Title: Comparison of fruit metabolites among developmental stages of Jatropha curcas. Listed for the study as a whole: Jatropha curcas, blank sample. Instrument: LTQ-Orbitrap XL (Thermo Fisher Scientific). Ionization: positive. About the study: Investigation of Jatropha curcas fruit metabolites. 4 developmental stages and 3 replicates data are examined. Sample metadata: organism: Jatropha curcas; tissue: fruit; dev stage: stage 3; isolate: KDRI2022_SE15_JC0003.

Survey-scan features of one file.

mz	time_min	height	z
1294.956	21.45	7.7e4	2
799.107	21.45	7.3e4	-
467.119	21.47	8.5e4	1
1037.573	21.47	4.0e4	-
473.108	21.50	1.6e5	1
508.145	21.50	1.3e5	1
321.060	21.50	5.8e4	-
1289.175	21.50	5.6e4	1
1271.164	21.50	4.0e4	1
515.527	21.53	1.0e5	2
863.305	21.53	7.9e4	1
487.243	21.55	3.5e5	2
491.287	21.55	3.4e5	1
305.066	21.55	6.6e4	-
307.001	21.55	4.1e4	-
897.221	21.58	3.7e5	2
813.078	21.58	1.5e5	1
1080.075	21.58	8.7e4	-
1381.260	21.58	4.1e4	2
597.181	21.58	3.8e4	-
825.357	21.61	8.8e4	1
517.538	21.61	5.9e4	2
996.229	21.61	3.9e4	2
1184.128	21.64	2.9e5	1
346.656	21.64	1.1e5	2
1000.127	21.64	3.7e4	1
212.118	21.67	2.8e5	1
795.346	21.70	4.2e5	1
785.083	21.70	4.2e5	1
882.215	21.70	3.0e5	2
369.118	21.70	7.3e4	-
981.223	21.70	4.6e4	2
973.135	21.70	4.5e4	-
235.175	21.75	5.2e4	-
336.192	21.75	5.0e4	-
783.068	21.78	2.2e5	1
366.202	21.78	7.0e4	-
970.116	21.78	4.0e4	1
188.128	21.81	6.1e4	-
415.449	21.81	4.0e4	-
